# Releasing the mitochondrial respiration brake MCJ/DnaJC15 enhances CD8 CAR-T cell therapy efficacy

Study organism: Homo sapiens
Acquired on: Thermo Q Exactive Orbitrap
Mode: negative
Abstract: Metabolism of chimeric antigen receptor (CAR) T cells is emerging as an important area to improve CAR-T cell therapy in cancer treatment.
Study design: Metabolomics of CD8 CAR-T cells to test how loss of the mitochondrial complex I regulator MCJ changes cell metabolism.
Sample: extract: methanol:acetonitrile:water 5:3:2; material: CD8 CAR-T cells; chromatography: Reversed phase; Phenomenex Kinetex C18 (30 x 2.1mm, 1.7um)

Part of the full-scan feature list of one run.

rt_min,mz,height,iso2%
0.30,235.973,4.9e5,2
0.30,234.975,4.1e5,-
0.30,177.967,3.0e5,-
0.30,174.954,1.6e5,37
0.30,236.971,1.6e5,15
0.30,115.039,1.4e5,-
0.30,198.074,1.0e5,-
0.30,221.957,9.8e4,-
0.30,212.090,7.5e4,-
0.30,163.951,7.0e4,-
0.30,137.034,6.4e4,-
0.30,220.960,6.0e4,-
0.30,89.924,2.9e4,-
0.30,90.932,2.6e4,-
0.30,176.969,2.5e4,-
0.30,145.049,2.4e4,-
0.30,191.983,2.3e4,-
0.30,279.015,2.1e4,-
0.30,106.927,2.0e4,-
0.30,90.922,1.7e4,-
0.30,91.930,1.7e4,-
0.30,119.961,1.4e4,-
0.30,107.925,1.4e4,-
0.30,93.044,1.2e4,-
0.30,91.920,1.2e4,-
0.30,182.963,1.1e4,-
0.30,186.052,1.0e4,-
0.30,190.985,1.0e4,-
0.30,149.936,9.6e3,-
0.30,178.965,8.9e3,-
0.30,151.951,8.6e3,-
0.30,178.947,7.9e3,-
0.30,208.949,7.9e3,-
0.30,208.939,7.2e3,-
0.30,148.938,6.6e3,-
0.30,121.914,6.5e3,-
0.30,356.907,4.3e3,-
0.31,82.953,8.1e4,-
0.31,160.938,3.4e4,-
0.31,117.054,3.4e4,-
0.31,222.955,2.1e4,-
0.31,206.944,1.5e4,-
0.31,243.062,1.3e4,-
0.31,162.933,1.3e4,-
0.31,108.923,8.1e3,-
0.31,99.044,7.6e3,-
0.31,102.932,5.9e3,-
0.31,157.050,4.0e3,-
0.32,166.050,1.3e5,-
0.32,135.893,4.1e4,-
0.32,138.055,3.0e4,-
0.32,159.065,1.3e4,-
0.32,118.925,5.8e3,-
0.32,168.042,4.3e3,-
0.32,171.065,4.2e3,-
0.33,173.081,2.2e4,-
0.33,127.039,7.6e3,-
0.34,96.959,1.0e5,-
0.34,187.097,7.2e4,-
0.34,118.925,8.5e3,-
0.35,89.023,1.2e6,-
0.35,121.028,2.2e5,-
0.35,131.070,6.6e3,-
0.35,505.988,2.7e4,-
0.35,482.961,9.0e3,-
0.35,139.075,8.8e3,-
0.35,158.081,6.7e3,-
0.35,481.977,4.2e3,-
0.36,164.071,2.2e6,-
0.36,115.919,1.8e5,-
0.36,147.044,1.4e5,-
0.36,117.927,4.0e4,-
0.36,118.991,1.8e4,-
0.36,100.932,1.8e4,-
0.36,114.933,1.6e4,-
0.36,72.008,1.6e4,-
0.36,99.924,1.5e4,-
0.36,179.013,1.4e4,-
0.36,138.889,1.1e4,-
0.36,207.008,1.1e4,-
0.36,221.024,1.1e4,-
0.36,164.997,9.8e3,-
0.36,116.933,8.2e3,-
0.36,165.068,6.7e3,-
0.36,125.034,6.3e3,-
0.36,192.993,4.5e3,-
0.37,129.054,4.5e5,-
0.37,78.958,3.4e5,-
0.37,196.894,2.4e4,-
0.37,261.088,2.1e4,-
0.37,263.097,1.6e4,-
0.37,133.013,1.2e4,-
0.37,85.064,6.1e3,-
0.37,118.898,4.3e3,-
0.38,134.893,1.2e6,-
0.38,136.890,4.1e5,-
0.38,135.894,1.4e5,30
0.38,157.086,3.0e4,-
0.38,249.088,2.2e4,-
0.38,866.855,1.6e4,-
0.38,125.899,9.1e3,-
0.38,191.019,8.4e3,-
0.38,172.097,4.2e3,-
0.38,166.014,3.8e3,-
0.39,307.112,4.6e5,4
0.39,229.134,9.7e4,-
0.39,132.899,5.7e4,-
0.39,273.125,1.8e4,-
0.39,216.853,1.6e4,-
0.39,373.084,1.1e4,-
0.40,99.924,1.2e4,-
0.40,217.853,4.4e3,-
0.40,145.086,4.0e3,-
0.41,203.082,7.1e5,-
0.41,192.066,1.2e5,-
0.41,74.023,4.5e4,-
0.41,159.893,7.7e3,-
0.41,134.888,6.7e3,-
0.41,94.979,5.2e3,-
0.41,194.905,4.7e4,-
0.41,195.905,9.1e3,-
0.41,506.991,4.7e3,-
0.41,150.888,4.6e3,-
0.42,71.012,4.6e4,-
0.42,115.075,2.1e4,-
0.42,190.050,6.5e3,-
0.42,156.894,6.3e3,-
0.43,68.013,1.7e4,-
0.43,160.892,7.9e3,-
0.43,161.893,5.3e3,-
0.43,82.028,5.0e3,-
0.44,289.102,7.0e5,-
0.44,307.112,1.5e5,-
0.44,333.091,9.4e4,-
0.44,82.953,5.4e4,-
0.44,355.073,5.4e4,-
0.44,229.134,3.0e4,-
0.44,351.102,2.0e4,-
0.44,83.024,1.7e4,-
0.44,162.892,1.1e4,-
0.44,157.076,1.0e4,-
0.44,104.042,6.5e3,-
0.44,169.086,4.5e3,-
0.45,158.892,4.6e3,-
0.47,75.007,5.7e4,-
0.47,180.859,7.1e3,-
0.47,177.859,6.0e3,-
0.47,174.860,5.6e3,-
0.47,178.858,5.1e3,-
0.47,245.093,5.8e6,-
0.47,345.018,4.6e5,-
0.47,203.082,1.8e5,-
0.47,313.081,3.9e4,-
0.47,116.034,7.8e3,-
0.47,261.134,6.8e3,-
0.48,89.023,9.8e5,-
0.48,135.894,1.1e5,-
0.48,171.102,3.7e4,-
0.48,100.932,2.5e4,-
0.48,180.066,5.2e3,-
0.49,154.989,3.1e4,-
0.50,89.023,1.6e6,-
0.50,333.091,2.9e5,-
0.50,114.935,1.8e5,-
0.50,187.006,9.8e4,-
0.50,255.114,6.7e4,-
0.50,289.102,6.6e4,-
0.50,108.044,2.9e4,-
0.50,433.016,2.4e4,-
0.50,159.102,7.1e3,-
0.50,72.008,6.4e3,-
0.50,141.091,5.5e3,-
0.51,168.988,1.5e6,-
0.51,212.979,4.8e5,-
0.51,307.112,3.9e5,-
0.51,75.007,6.7e4,-
0.51,129.091,2.2e4,-
0.51,185.117,1.1e4,-
0.51,176.071,9.2e3,-
0.51,227.128,7.0e3,-
0.51,158.060,4.8e3,-
0.52,143.106,8.3e6,-
0.52,114.935,3.6e5,-
0.52,138.018,1.8e5,-
0.52,116.933,1.7e5,-
0.52,192.048,1.3e5,-
0.52,135.044,3.6e4,-
0.52,225.110,1.8e4,-
0.52,146.023,1.3e4,-
0.52,211.095,1.1e4,-
0.52,199.133,8.7e3,-
0.52,173.117,6.9e3,-
0.52,130.086,1.0e5,-
0.52,225.149,6.6e3,-
0.52,253.144,6.2e3,-
0.52,84.989,5.6e3,-
0.52,269.139,4.4e3,-
0.53,144.044,3.8e4,-
0.53,151.039,2.3e4,-
0.53,246.981,1.8e4,-
0.53,299.044,1.4e4,-
0.53,329.233,1.2e4,-
0.53,221.067,9.7e3,-
0.53,187.133,8.4e3,-
0.53,241.144,6.8e3,-
0.53,213.149,6.4e3,-
0.53,155.070,4.9e3,-
0.53,155.107,4.8e3,-
0.53,115.913,4.7e3,-
0.54,150.001,2.0e5,-
0.54,239.077,1.4e5,6
0.54,152.034,1.0e5,-
0.54,101.023,7.2e4,-
0.54,293.176,7.1e4,-
0.54,90.026,5.0e4,-
0.54,285.083,1.1e4,-
0.54,240.077,7.9e3,-
0.54,338.839,7.5e3,-
0.54,299.098,6.7e3,-
0.54,170.027,5.1e3,-
0.55,157.122,2.1e5,-
0.55,165.055,2.5e4,-
0.55,160.934,2.3e4,-
0.55,253.093,1.1e4,-
0.55,336.842,5.4e3,-
0.55,169.122,5.3e3,-
0.55,227.165,5.0e3,-
0.55,299.026,4.4e3,-
0.55,91.938,4.1e3,-
0.56,116.070,5.9e4,-
0.56,248.080,2.9e4,-
0.56,166.050,2.6e4,-
0.56,195.138,1.6e4,-
0.56,161.099,9.9e3,-
0.56,237.098,8.8e3,-
0.56,241.180,5.6e3,-
0.56,188.949,5.1e3,-
0.56,149.060,4.9e3,-
0.57,103.039,1.7e5,-
0.57,127.014,4.6e4,-
0.57,297.047,4.1e4,-
0.57,193.086,3.0e4,-
0.57,179.070,1.8e4,-
0.57,117.054,1.2e4,-
0.57,211.127,1.1e4,-
0.57,207.138,1.1e4,-
0.57,202.965,6.4e3,-
0.57,183.138,4.8e3,-
0.57,266.905,4.4e3,-
0.58,89.023,1.9e6,-
0.58,223.133,1.0e5,-
0.58,223.028,8.8e4,-
0.58,112.050,7.7e4,-
0.58,171.138,7.3e4,-
0.58,239.059,6.4e4,-
0.58,224.027,1.5e4,-
0.58,177.091,1.1e4,-
0.58,240.058,9.3e3,-
0.58,225.025,6.9e3,-
0.58,255.196,4.4e3,-
0.58,340.836,4.4e3,-
0.58,265.148,7.5e5,-
0.58,130.943,3.9e5,-
0.58,75.007,1.0e5,-
0.58,135.893,9.9e4,-
0.58,131.943,4.8e4,-
0.58,251.059,4.0e4,-
0.58,132.899,3.8e4,-
0.58,211.133,2.6e4,-
0.58,191.107,2.3e4,-
0.58,185.154,1.6e4,-
0.58,132.941,1.3e4,-
0.58,138.889,9.0e3,-
0.59,311.168,1.1e6,-
0.59,197.807,2.1e5,-
0.59,195.810,1.7e5,-
0.59,199.804,1.1e5,-
0.59,163.839,4.2e4,-
0.59,165.836,3.9e4,-
0.59,269.212,2.7e4,-
0.59,201.801,2.2e4,-
0.59,169.833,1.9e4,-
0.59,160.841,1.8e4,-
0.59,162.838,1.6e4,-
0.59,194.081,1.6e4,-
0.59,167.836,1.4e4,-
0.59,271.228,1.4e4,-
0.59,183.010,1.3e4,-
0.59,277.184,1.3e4,-
0.59,198.864,1.1e4,-
0.59,115.915,1.1e4,-
0.59,261.775,1.1e4,-
0.59,230.869,9.8e3,-
0.59,171.830,9.7e3,-
0.59,167.833,6.8e3,-
0.59,145.922,4.4e3,-
0.59,118.898,4.0e3,-
0.60,325.184,6.4e5,-
0.60,71.012,5.7e4,-
0.60,117.918,5.3e4,-
0.60,127.014,5.1e4,-
0.60,293.179,3.3e4,-
0.60,313.078,2.6e4,-
0.60,199.170,2.6e4,-
0.60,201.858,2.3e4,-
0.60,115.915,1.3e4,-
0.60,255.822,9.2e3,-
0.60,263.772,8.1e3,-
0.60,291.785,8.1e3,-
0.60,293.783,7.1e3,-
0.60,295.228,6.5e3,-
0.60,202.857,5.5e3,-
0.60,134.888,4.0e3,-
0.61,200.858,1.0e5,-
0.61,144.922,3.5e4,-
0.61,233.154,3.3e4,-
0.61,297.243,2.2e4,-
0.61,299.259,2.0e4,-
0.61,221.154,1.3e4,-
0.61,365.164,1.3e4,-
0.61,307.194,6.2e3,-
0.62,339.200,2.5e5,-
0.62,116.919,2.1e5,-
0.62,100.932,2.1e5,-
0.62,165.040,5.5e4,-
0.62,149.008,2.3e4,-
0.62,214.832,1.8e4,-
0.62,128.948,1.7e4,-
0.62,166.039,6.0e3,-
0.64,89.023,2.2e6,-
0.64,99.924,5.1e4,-
0.64,159.029,1.4e4,-
0.64,187.097,6.1e3,-
0.65,130.086,6.9e5,-
0.65,116.070,1.6e5,-
0.65,116.933,1.5e5,-
0.65,88.039,1.1e5,-
0.65,114.055,1.0e5,-
0.65,227.201,3.8e4,-
0.65,147.029,1.5e4,-
0.65,111.019,1.4e4,-
0.65,135.049,6.5e3,-
0.65,173.081,6.1e3,-
0.65,222.840,5.1e3,-
0.65,75.007,1.0e5,-
0.65,87.007,8.1e4,-
0.65,253.217,4.8e4,-
0.65,365.218,1.1e4,-
0.65,99.007,9.2e3,-
0.65,303.233,6.5e3,-
0.65,163.060,4.3e3,-
0.66,114.935,3.6e5,-
0.66,279.233,6.5e4,-
0.66,113.023,5.4e4,-
0.66,305.197,3.8e4,-
0.66,89.026,1.5e4,-
0.66,241.217,1.4e4,-
0.66,351.203,6.6e3,-
0.67,164.071,9.6e4,-
0.67,71.012,9.5e4,-
0.67,127.000,5.1e4,-
0.67,148.042,9.0e3,-
0.67,151.060,7.8e3,-
0.67,158.081,4.3e3,-
0.67,443.242,4.0e3,-
0.68,101.023,3.8e5,-
0.68,114.055,1.1e5,-
0.68,375.293,1.2e4,-
0.68,267.233,1.1e4,-
0.68,225.061,7.5e3,-
0.68,723.478,4.2e3,-
0.69,114.935,3.9e5,-
0.69,467.286,7.9e3,-
0.69,449.294,5.0e3,-
0.70,89.023,1.9e6,-
0.70,255.233,1.0e6,-
0.70,116.933,1.7e5,-
0.70,117.918,4.7e4,-
0.70,223.798,3.3e4,-
0.70,221.800,2.7e4,-
0.70,216.830,7.9e3,-
0.70,281.248,3.0e5,-
0.70,99.007,1.2e4,-
0.70,149.045,4.1e3,-
0.71,147.044,7.2e3,-
0.72,71.012,1.1e5,-
0.72,269.248,1.7e4,-
0.72,519.390,9.3e3,-
0.72,102.931,7.2e3,-
0.73,75.007,9.7e4,-
0.73,114.055,9.6e4,-
0.73,115.916,1.2e4,-
0.74,101.932,2.7e4,-
0.74,723.980,5.3e3,-
0.75,116.933,1.7e5,-
0.75,113.925,8.9e4,-
0.75,295.264,2.7e4,-
0.75,253.093,7.7e3,-
0.75,219.845,5.3e3,-
0.76,113.023,6.7e4,-
